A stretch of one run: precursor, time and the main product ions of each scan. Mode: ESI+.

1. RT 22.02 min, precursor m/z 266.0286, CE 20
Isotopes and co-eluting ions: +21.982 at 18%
<peaks>
55.0561 = 0.57
55.9333 = 1.00
60.9848 = 0.92
67.0556 = 0.63
73.0260 = 0.65
83.0480 = 0.36
89.9372 = 0.55
114.9579 = 0.84
130.9309 = 0.46
147.9572 = 0.66
165.7958 = 0.10
167.9828 = 0.20
175.9876 = 0.38
191.9901 = 0.40
193.9939 = 0.84
202.9576 = 0.51
211.1648 = 0.10
</peaks>

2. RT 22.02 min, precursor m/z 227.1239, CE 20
<peaks>
43.0629 = 0.14
53.0380 = 1.00
67.0894 = 0.16
130.9420 = 0.43
166.9798 = 0.14
180.9577 = 0.14
195.1107 = 0.14
212.9179 = 0.14
</peaks>

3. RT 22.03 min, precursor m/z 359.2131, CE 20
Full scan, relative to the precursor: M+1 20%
<peaks>
93.1293 = 0.13
118.9102 = 0.13
137.1708 = 0.13
165.9253 = 0.13
177.9096 = 0.66
187.8168 = 0.13
190.0159 = 0.13
190.1546 = 0.13
199.7750 = 0.13
200.8629 = 0.55
245.9578 = 0.72
250.8250 = 0.13
257.8808 = 0.60
275.9846 = 0.13
278.9641 = 0.13
283.8654 = 0.72
343.8202 = 0.13
359.2107 = 1.00
</peaks>

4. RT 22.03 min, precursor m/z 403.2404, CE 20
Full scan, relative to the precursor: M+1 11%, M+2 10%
<peaks>
54.9947 = 0.08
152.9330 = 0.25
198.8540 = 0.28
201.0500 = 0.08
229.0841 = 0.08
266.0314 = 0.46
280.8809 = 0.31
284.9071 = 0.08
291.9273 = 0.13
305.8549 = 0.08
342.8911 = 0.32
345.2529 = 0.31
403.2418 = 1.00
</peaks>

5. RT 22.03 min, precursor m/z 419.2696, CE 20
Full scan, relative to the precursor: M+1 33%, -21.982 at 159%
<peaks>
76.0695 = 0.17
81.9814 = 0.17
87.0086 = 0.17
100.9955 = 0.17
115.9641 = 0.63
156.9913 = 0.58
164.9549 = 0.17
196.9835 = 0.17
227.8203 = 0.17
240.8355 = 0.92
281.9413 = 0.75
313.8058 = 0.17
315.8947 = 1.00
319.3147 = 0.17
329.8917 = 0.63
331.3512 = 0.17
375.1383 = 0.17
382.2156 = 0.17
388.8325 = 0.90
395.2896 = 0.17
417.7394 = 0.17
419.2702 = 0.56
</peaks>

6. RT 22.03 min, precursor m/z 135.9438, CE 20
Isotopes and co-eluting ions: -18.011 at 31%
<peaks>
53.0383 = 1.00
62.8978 = 0.11
74.1706 = 0.11
89.0850 = 0.11
</peaks>

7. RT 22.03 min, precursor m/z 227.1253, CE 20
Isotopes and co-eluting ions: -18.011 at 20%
<peaks>
171.1857 = 1.00
183.2142 = 1.00
205.8767 = 1.00
213.1978 = 1.00
219.7838 = 1.00
</peaks>

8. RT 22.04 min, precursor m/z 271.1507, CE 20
<peaks>
57.0693 = 0.13
91.0059 = 0.10
121.0626 = 0.47
124.9529 = 0.43
130.1286 = 0.10
132.9156 = 0.30
149.9259 = 0.66
152.9721 = 0.10
168.9429 = 0.32
178.9201 = 1.00
179.8220 = 0.10
194.8781 = 0.10
225.8838 = 0.10
243.1384 = 0.10
247.9211 = 0.10
262.8543 = 0.10
265.1578 = 0.10
</peaks>

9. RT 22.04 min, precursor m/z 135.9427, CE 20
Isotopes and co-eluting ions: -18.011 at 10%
<peaks>
47.9022 = 0.18
52.9944 = 0.18
55.9344 = 0.86
72.9373 = 0.75
80.0502 = 1.00
95.0196 = 0.18
124.9142 = 0.18
</peaks>

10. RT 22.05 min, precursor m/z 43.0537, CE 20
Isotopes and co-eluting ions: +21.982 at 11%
<peaks>
42.6832 = 1.00
42.9557 = 1.00
</peaks>

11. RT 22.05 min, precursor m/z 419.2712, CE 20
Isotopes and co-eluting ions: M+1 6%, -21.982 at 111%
<peaks>
50.9729 = 0.10
169.8602 = 0.42
217.7799 = 0.10
242.7660 = 0.10
261.8942 = 0.22
267.2612 = 0.42
292.8867 = 0.34
317.8727 = 0.15
323.2305 = 0.10
409.2445 = 0.10
419.2736 = 1.00
</peaks>

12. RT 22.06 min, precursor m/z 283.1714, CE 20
<peaks>
41.0732 = 0.06
45.0333 = 1.00
45.3100 = 0.14
46.0637 = 0.55
55.0530 = 0.06
56.9653 = 0.32
57.0678 = 0.24
63.6718 = 0.06
67.0538 = 0.26
69.0689 = 0.14
70.0718 = 0.24
72.3251 = 0.06
125.8964 = 0.06
133.9028 = 0.26
145.9661 = 0.23
164.0621 = 0.22
223.5278 = 0.06
226.9454 = 0.37
236.9404 = 0.21
253.4930 = 0.06
</peaks>

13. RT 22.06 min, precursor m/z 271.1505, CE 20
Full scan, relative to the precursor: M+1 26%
<peaks>
41.9389 = 0.11
57.0687 = 0.67
89.1132 = 0.12
90.9008 = 0.43
108.0078 = 0.11
123.9459 = 0.39
150.9350 = 1.00
163.0791 = 0.35
168.9438 = 0.52
186.9624 = 0.42
212.9570 = 0.45
</peaks>

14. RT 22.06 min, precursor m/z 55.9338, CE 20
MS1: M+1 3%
<peaks>
44.3262 = 0.02
55.9332 = 1.00
</peaks>

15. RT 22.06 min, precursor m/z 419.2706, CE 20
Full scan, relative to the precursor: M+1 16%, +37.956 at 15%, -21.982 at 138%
<peaks>
61.0405 = 0.21
61.9256 = 0.06
74.8761 = 0.06
109.8747 = 0.06
115.9532 = 0.14
160.8925 = 0.06
203.1839 = 0.06
228.1739 = 0.06
261.2185 = 0.23
291.9835 = 0.06
300.9577 = 0.18
307.7986 = 0.06
336.6652 = 0.06
359.2073 = 0.19
384.3018 = 0.06
394.9303 = 0.06
404.4574 = 0.06
405.6974 = 0.06
417.7035 = 0.23
419.2729 = 1.00
</peaks>

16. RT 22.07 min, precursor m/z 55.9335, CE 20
<peaks>
45.8863 = 0.01
55.9335 = 1.00
</peaks>

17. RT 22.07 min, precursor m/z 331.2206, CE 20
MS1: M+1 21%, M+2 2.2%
<peaks>
55.9337 = 0.55
57.0688 = 1.00
69.8944 = 0.09
72.9369 = 0.35
74.9511 = 0.47
130.9802 = 0.58
132.0107 = 0.09
132.9015 = 0.98
137.0425 = 0.32
148.9878 = 0.41
155.1375 = 0.09
155.8234 = 0.09
164.0075 = 0.09
166.9377 = 0.48
168.9209 = 0.42
169.9993 = 0.71
184.9505 = 0.36
203.9352 = 0.57
209.9352 = 0.36
228.0838 = 0.52
239.2352 = 0.41
241.9658 = 0.30
307.9530 = 0.09
314.8089 = 0.09
326.9769 = 0.09
331.2207 = 0.49
</peaks>

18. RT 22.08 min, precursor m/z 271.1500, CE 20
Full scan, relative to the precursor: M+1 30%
<peaks>
41.0387 = 1.00
90.9038 = 0.66
151.0150 = 0.73
151.9763 = 0.47
170.9447 = 0.66
172.8565 = 0.14
186.9452 = 0.77
187.2357 = 0.12
238.1354 = 0.12
239.7583 = 0.12
256.2255 = 0.12
</peaks>

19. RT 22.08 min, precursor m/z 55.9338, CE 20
<peaks>
46.9680 = 0.03
55.9336 = 1.00
</peaks>

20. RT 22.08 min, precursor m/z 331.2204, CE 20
<peaks>
43.0544 = 0.34
44.0575 = 0.39
55.9323 = 0.41
55.9450 = 0.30
98.1024 = 0.21
111.9537 = 0.08
130.9764 = 0.40
131.9726 = 0.21
132.9674 = 0.34
145.9642 = 0.23
147.9787 = 0.43
148.9860 = 0.48
153.1121 = 0.08
160.9088 = 0.39
192.7818 = 0.08
209.9627 = 0.41
210.0009 = 0.23
222.1014 = 0.08
225.8880 = 0.20
237.1904 = 0.08
243.9649 = 0.23
252.3157 = 0.08
258.9751 = 0.08
312.9321 = 0.08
331.2191 = 1.00
</peaks>

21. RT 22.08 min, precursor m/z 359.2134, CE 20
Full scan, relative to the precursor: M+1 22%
<peaks>
57.0685 = 1.00
94.0538 = 0.14
144.8711 = 0.14
156.9949 = 0.14
167.9396 = 0.30
195.0141 = 0.63
200.8765 = 0.44
218.7458 = 0.14
245.0217 = 0.52
264.0329 = 0.14
271.8353 = 0.78
302.8606 = 0.14
329.1576 = 0.14
333.1561 = 0.14
359.2113 = 0.48
</peaks>

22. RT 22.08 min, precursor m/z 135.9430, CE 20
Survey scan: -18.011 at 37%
<peaks>
42.5601 = 1.00
48.0884 = 1.00
50.5228 = 1.00
83.0322 = 1.00
86.2757 = 1.00
88.3863 = 1.00
94.3451 = 1.00
</peaks>

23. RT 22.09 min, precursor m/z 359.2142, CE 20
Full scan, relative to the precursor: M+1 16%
<peaks>
45.9737 = 0.15
77.0045 = 0.15
120.9308 = 0.15
155.8273 = 0.15
170.8812 = 0.59
192.9066 = 0.69
202.9330 = 0.48
214.8884 = 0.71
222.8704 = 0.66
237.7281 = 0.15
238.9054 = 0.56
253.7558 = 0.15
273.9824 = 0.71
285.9058 = 0.87
286.7835 = 0.48
298.8640 = 0.15
315.7549 = 0.15
359.2142 = 1.00
</peaks>

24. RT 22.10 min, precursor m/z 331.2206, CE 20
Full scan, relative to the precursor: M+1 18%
<peaks>
55.9338 = 0.76
59.9369 = 0.11
71.9285 = 0.80
72.9343 = 0.45
102.9463 = 0.52
113.9752 = 0.85
127.9466 = 0.64
132.9007 = 1.00
169.9237 = 0.35
173.9795 = 0.47
201.9159 = 0.61
209.9382 = 0.38
212.9482 = 0.35
220.9031 = 0.44
228.9294 = 0.55
230.9858 = 0.54
236.1265 = 0.11
266.3056 = 0.11
274.2432 = 0.11
274.8265 = 0.11
306.9347 = 0.11
313.2683 = 0.73
</peaks>

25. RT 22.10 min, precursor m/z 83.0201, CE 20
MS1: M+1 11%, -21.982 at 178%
<peaks>
54.9690 = 1.00
68.9306 = 1.00
71.5692 = 1.00
81.4245 = 1.00
</peaks>

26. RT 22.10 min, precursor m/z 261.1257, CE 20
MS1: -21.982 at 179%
<peaks>
42.9640 = 0.16
46.9766 = 0.16
56.9406 = 0.97
65.0613 = 0.16
79.8888 = 0.16
98.9838 = 0.47
113.9747 = 0.45
126.9248 = 0.16
131.9783 = 1.00
143.8572 = 0.52
150.1047 = 0.16
200.1306 = 0.16
211.1762 = 0.16
243.2242 = 0.16
261.1283 = 0.95
</peaks>

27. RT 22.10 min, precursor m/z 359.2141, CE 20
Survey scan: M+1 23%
<peaks>
120.0682 = 0.19
133.8446 = 0.19
156.8335 = 0.19
173.0787 = 0.19
190.2066 = 0.19
209.9788 = 0.19
219.8939 = 1.00
253.7834 = 0.19
265.9382 = 0.64
275.0976 = 0.19
299.9659 = 0.45
301.0689 = 0.68
313.3159 = 0.19
314.7392 = 0.19
359.2134 = 0.72
</peaks>

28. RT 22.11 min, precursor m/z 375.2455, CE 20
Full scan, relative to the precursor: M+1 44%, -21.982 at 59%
<peaks>
58.9541 = 0.03
71.0859 = 0.11
73.8839 = 0.03
136.1088 = 0.03
156.8884 = 0.09
183.8786 = 0.03
187.0464 = 0.03
193.8444 = 0.07
221.0559 = 0.10
221.2273 = 0.04
247.9582 = 0.03
267.8719 = 0.14
349.0890 = 0.03
361.1044 = 0.03
375.2454 = 1.00
</peaks>

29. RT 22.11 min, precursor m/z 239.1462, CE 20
<peaks>
41.0380 = 0.13
45.0331 = 1.00
48.5757 = 0.02
55.9336 = 0.07
56.9409 = 0.07
72.9360 = 0.10
74.0461 = 0.02
77.8898 = 0.02
79.8860 = 0.02
86.2713 = 0.02
100.6499 = 0.02
101.5126 = 0.02
129.9687 = 0.06
146.9730 = 0.08
160.6534 = 0.02
190.3627 = 0.02
193.6207 = 0.02
</peaks>

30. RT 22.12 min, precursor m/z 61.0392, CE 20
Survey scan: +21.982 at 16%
<peaks>
53.7246 = 1.00
56.3196 = 1.00
</peaks>

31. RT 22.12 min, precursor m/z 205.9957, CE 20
<peaks>
40.8800 = 0.13
41.3638 = 0.13
46.6991 = 0.13
51.4599 = 0.13
53.8560 = 0.13
55.9330 = 1.00
57.7607 = 0.13
59.4742 = 0.13
62.2563 = 0.13
73.9947 = 0.13
74.8231 = 0.13
74.9552 = 0.62
79.2159 = 0.13
79.9366 = 0.13
84.9682 = 0.13
97.9312 = 0.68
97.9443 = 0.22
118.9407 = 0.66
144.9563 = 0.51
151.0729 = 0.65
160.9900 = 0.69
</peaks>

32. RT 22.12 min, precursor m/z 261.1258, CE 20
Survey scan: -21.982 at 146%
<peaks>
52.0025 = 0.25
55.9332 = 1.00
55.9616 = 0.25
154.0938 = 0.25
155.9097 = 0.25
158.9657 = 0.50
193.9708 = 0.25
196.2452 = 0.25
220.0146 = 0.25
261.1245 = 0.75
</peaks>

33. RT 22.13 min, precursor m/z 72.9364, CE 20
<peaks>
48.4268 = 0.09
51.3033 = 0.09
54.8572 = 0.09
55.9343 = 1.00
</peaks>

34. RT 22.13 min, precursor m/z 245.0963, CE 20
<peaks>
43.0549 = 1.00
47.7989 = 0.21
51.2403 = 0.21
63.0887 = 0.21
124.2476 = 0.21
160.1100 = 0.21
175.1193 = 0.21
183.2951 = 0.21
204.3101 = 0.21
239.6805 = 0.21
</peaks>

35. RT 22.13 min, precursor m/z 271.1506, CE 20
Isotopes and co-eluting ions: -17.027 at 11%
<peaks>
45.0324 = 0.70
58.9928 = 0.16
67.0542 = 0.67
72.0980 = 0.16
114.9573 = 0.81
201.9197 = 0.75
239.9360 = 1.00
</peaks>

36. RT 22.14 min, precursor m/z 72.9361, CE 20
<peaks>
40.9303 = 0.03
47.9522 = 0.03
49.5533 = 0.03
55.2677 = 0.03
55.9334 = 1.00
67.8065 = 0.03
72.9370 = 0.13
</peaks>

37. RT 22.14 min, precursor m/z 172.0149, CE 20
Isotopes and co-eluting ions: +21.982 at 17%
<peaks>
68.2953 = 1.00
97.8129 = 1.00
100.5127 = 1.00
101.2468 = 1.00
111.1436 = 1.00
119.9649 = 1.00
121.4049 = 1.00
142.5404 = 1.00
161.8189 = 1.00
</peaks>

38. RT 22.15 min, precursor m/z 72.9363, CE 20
<peaks>
44.6281 = 0.43
45.3873 = 0.43
45.8438 = 0.43
46.6304 = 0.43
55.9331 = 1.00
59.8068 = 0.43
66.9949 = 0.43
</peaks>

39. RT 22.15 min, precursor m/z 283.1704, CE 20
<peaks>
41.0379 = 0.35
43.0529 = 0.14
45.0321 = 1.00
55.0534 = 0.74
60.9278 = 0.05
61.0370 = 0.05
62.0939 = 0.10
69.3070 = 0.05
69.5479 = 0.05
89.0572 = 0.15
112.1001 = 0.05
113.6279 = 0.05
135.1133 = 0.21
143.9795 = 0.05
149.9044 = 0.20
177.0128 = 0.16
223.9915 = 0.19
226.4748 = 0.05
244.1786 = 0.05
268.0475 = 0.05
</peaks>

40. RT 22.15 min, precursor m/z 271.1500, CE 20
<peaks>
45.0327 = 0.64
55.9334 = 0.48
60.9499 = 0.08
71.9275 = 0.42
77.0375 = 0.63
118.1026 = 0.08
132.9027 = 1.00
132.9971 = 0.40
165.9901 = 0.08
168.9454 = 0.27
169.9273 = 0.32
174.0043 = 0.32
177.0715 = 0.08
190.8488 = 0.08
254.2443 = 0.79
256.9505 = 0.08
266.2492 = 0.08
</peaks>

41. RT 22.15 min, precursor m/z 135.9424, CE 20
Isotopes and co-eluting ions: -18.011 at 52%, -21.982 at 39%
<peaks>
44.9909 = 1.00
56.9633 = 0.75
99.9352 = 0.22
131.1273 = 0.22
</peaks>

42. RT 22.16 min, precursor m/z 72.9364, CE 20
<peaks>
45.6758 = 0.09
46.6325 = 0.09
55.9341 = 1.00
72.9374 = 0.37
</peaks>

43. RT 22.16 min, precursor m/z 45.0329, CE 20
<peaks>
43.9649 = 1.00
</peaks>

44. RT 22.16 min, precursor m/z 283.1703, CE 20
<peaks>
41.0381 = 0.58
43.0165 = 0.65
45.0321 = 1.00
56.9396 = 0.30
56.9489 = 0.12
57.0688 = 0.47
58.9928 = 0.09
62.3096 = 0.09
69.0689 = 0.47
71.0847 = 0.60
92.5961 = 0.09
102.9287 = 0.46
109.4665 = 0.09
123.4081 = 0.09
133.0806 = 0.47
135.1147 = 0.40
142.8840 = 0.09
145.9600 = 0.17
166.0552 = 0.72
181.1582 = 0.35
191.9639 = 0.46
</peaks>

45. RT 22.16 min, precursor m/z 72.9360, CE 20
<peaks>
45.0334 = 0.12
54.2721 = 0.04
54.9690 = 0.04
55.9349 = 1.00
62.2129 = 0.04
62.9290 = 0.04
68.2771 = 0.04
72.9360 = 0.91
</peaks>

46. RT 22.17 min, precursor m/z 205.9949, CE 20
<peaks>
55.0143 = 0.96
71.9513 = 0.20
95.9749 = 0.20
123.0200 = 0.30
123.1665 = 0.37
133.9505 = 1.00
143.0550 = 0.20
164.0679 = 0.20
190.8705 = 0.20
</peaks>

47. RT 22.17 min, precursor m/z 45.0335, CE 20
<peaks>
42.7911 = 1.00
</peaks>

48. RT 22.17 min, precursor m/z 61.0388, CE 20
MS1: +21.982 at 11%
<peaks>
44.0122 = 1.00
</peaks>

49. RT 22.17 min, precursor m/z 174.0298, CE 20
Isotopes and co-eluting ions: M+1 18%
<peaks>
43.0175 = 0.78
55.9323 = 1.00
56.9404 = 0.47
103.0515 = 0.80
</peaks>

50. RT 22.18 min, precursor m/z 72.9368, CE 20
<peaks>
55.9344 = 1.00
64.4378 = 0.07
67.0258 = 0.07
</peaks>

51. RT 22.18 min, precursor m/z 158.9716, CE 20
<peaks>
55.9347 = 0.24
56.9414 = 1.00
59.0485 = 0.41
59.9722 = 0.06
70.9583 = 0.33
72.9349 = 0.19
</peaks>

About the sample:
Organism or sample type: Homo sapiens
Mass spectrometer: Bruker TIMS tof MS
Extract: FASP filtrate
Material: urine
Run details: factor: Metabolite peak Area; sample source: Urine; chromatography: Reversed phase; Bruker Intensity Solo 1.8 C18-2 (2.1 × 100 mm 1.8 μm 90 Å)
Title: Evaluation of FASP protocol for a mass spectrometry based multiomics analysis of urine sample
